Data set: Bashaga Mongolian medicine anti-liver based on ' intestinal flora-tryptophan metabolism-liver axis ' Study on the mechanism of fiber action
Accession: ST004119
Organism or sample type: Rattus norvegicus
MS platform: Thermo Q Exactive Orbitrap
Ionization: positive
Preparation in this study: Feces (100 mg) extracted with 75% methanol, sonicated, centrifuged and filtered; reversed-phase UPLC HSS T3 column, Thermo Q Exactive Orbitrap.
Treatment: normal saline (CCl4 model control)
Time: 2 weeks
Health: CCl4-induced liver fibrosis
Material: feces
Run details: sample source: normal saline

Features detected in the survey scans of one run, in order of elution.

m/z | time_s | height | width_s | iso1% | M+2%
854.384 | 712 | 3.9e5 | 13 | - | -
855.623 | 712 | 3.7e5 | 21 | - | -
149.133 | 712 | 3.4e5 | 15 | - | -
359.168 | 712 | 3.0e5 | 15 | - | -
854.131 | 712 | 2.8e5 | 24 | - | -
728.406 | 712 | 2.8e5 | 11 | - | -
777.576 | 712 | 2.8e5 | 21 | - | -
612.323 | 712 | 2.6e5 | 34 | - | -
201.251 | 712 | 2.5e5 | 19 | - | -
144.138 | 712 | 2.4e5 | 26 | - | -
200.313 | 712 | 2.3e5 | 28 | - | -
123.941 | 712 | 2.1e5 | 32 | - | -
163.148 | 712 | 1.8e5 | 15 | - | -
167.986 | 712 | 1.8e5 | 41 | - | -
717.554 | 712 | 1.6e5 | 26 | - | -
110.522 | 715 | 1.3e6 | 28 | - | -
298.311 | 715 | 8.9e5 | 6 | - | -
647.486 | 715 | 6.8e5 | 17 | 57 | -
364.233 | 715 | 4.0e5 | 17 | - | -
185.989 | 715 | 1.9e5 | 45 | - | -
203.022 | 715 | 1.6e5 | 21 | - | -
109.525 | 715 | 1.4e5 | 15 | - | -
319.263 | 717 | 9.5e5 | 9 | 26 | -
307.227 | 717 | 2.4e5 | 21 | - | -
208.021 | 717 | 2.3e5 | 13 | - | -
821.603 | 717 | 2.0e5 | 15 | - | -
103.956 | 719 | 2.8e5 | 19 | - | -
139.915 | 719 | 2.2e5 | 21 | - | -
417.244 | 719 | 2.0e5 | 17 | - | -
140.985 | 719 | 1.8e5 | 13 | - | -
397.347 | 721 | 4.8e5 | 9 | - | -
640.457 | 721 | 2.4e5 | 6 | - | -
505.298 | 721 | 2.4e5 | 11 | - | -
244.998 | 721 | 2.3e5 | 43 | - | -
797.077 | 721 | 1.9e5 | 13 | - | -
606.425 | 721 | 1.5e5 | 26 | - | -
798.568 | 721 | 1.5e5 | 17 | - | -
447.287 | 723 | 1.8e6 | 6 | - | -
201.976 | 723 | 1.8e6 | 64 | - | -
425.305 | 723 | 1.4e6 | 6 | - | -
125.084 | 723 | 1.0e6 | 11 | - | -
645.412 | 723 | 9.2e5 | 11 | 54 | -
140.082 | 723 | 7.2e5 | 9 | - | -
101.035 | 723 | 6.0e5 | 9 | - | -
110.072 | 723 | 6.0e5 | 9 | - | -
138.066 | 723 | 5.9e5 | 11 | - | -
101.071 | 723 | 4.9e5 | 34 | - | -
122.072 | 723 | 4.2e5 | 9 | - | -
150.103 | 723 | 3.3e5 | 13 | - | -
113.071 | 723 | 3.2e5 | 11 | - | -
260.932 | 723 | 2.2e5 | 21 | - | -
202.238 | 723 | 2.0e5 | 66 | - | -
565.274 | 723 | 1.9e5 | 11 | - | -
146.154 | 723 | 1.9e5 | 9 | - | -
125.071 | 723 | 1.9e5 | 28 | - | -
118.087 | 723 | 1.8e5 | 11 | - | -
260.222 | 723 | 1.8e5 | 26 | - | -
158.154 | 723 | 1.7e5 | 24 | - | -
579.460 | 727 | 7.9e5 | 6 | - | -
112.520 | 727 | 7.7e5 | 58 | - | -
628.194 | 730 | 8.9e5 | 6 | - | -
132.035 | 730 | 7.5e5 | 26 | - | -
145.981 | 730 | 2.4e5 | 45 | - | -
134.530 | 730 | 1.5e5 | 34 | - | -
385.347 | 732 | 1.7e6 | 11 | 29 | -
425.378 | 732 | 1.1e6 | 9 | - | -
425.340 | 732 | 7.8e5 | 6 | - | -
413.341 | 732 | 3.7e5 | 15 | - | -
200.267 | 732 | 3.0e5 | 21 | - | -
494.812 | 732 | 2.2e5 | 15 | - | -
233.971 | 732 | 2.0e5 | 41 | - | -
652.514 | 732 | 1.8e5 | 28 | - | -
263.237 | 734 | 1.6e6 | 6 | - | -
429.373 | 734 | 1.3e6 | 11 | 39 | -
388.246 | 734 | 1.0e6 | 6 | 32 | -
553.390 | 734 | 9.9e5 | 9 | - | -
366.264 | 734 | 7.9e5 | 9 | - | -
403.357 | 734 | 6.9e5 | 9 | - | -
559.518 | 734 | 6.8e5 | 26 | - | -
447.877 | 734 | 6.5e5 | 41 | - | -
293.247 | 734 | 6.4e5 | 21 | - | -
406.329 | 734 | 3.2e5 | 13 | - | -
162.113 | 734 | 2.9e5 | 15 | - | -
392.385 | 734 | 2.6e5 | 9 | - | -
538.538 | 734 | 2.3e5 | 24 | - | -
303.272 | 734 | 2.0e5 | 30 | - | -
311.258 | 734 | 1.8e5 | 11 | - | -
200.214 | 734 | 1.7e5 | 13 | - | -
719.448 | 734 | 1.7e5 | 32 | - | -
423.362 | 736 | 1.3e6 | 11 | 40 | -
464.358 | 736 | 7.8e5 | 9 | - | -
369.352 | 736 | 7.1e5 | 13 | - | -
531.408 | 736 | 4.6e5 | 9 | - | -
397.383 | 736 | 2.5e5 | 23 | - | -
617.475 | 736 | 2.5e5 | 15 | - | -
629.475 | 738 | 9.9e5 | 30 | 46 | -
401.341 | 738 | 8.4e5 | 9 | 44 | -
589.483 | 738 | 7.7e5 | 30 | 39 | -
537.535 | 738 | 3.5e5 | 26 | - | -
481.366 | 738 | 1.5e5 | 21 | - | -
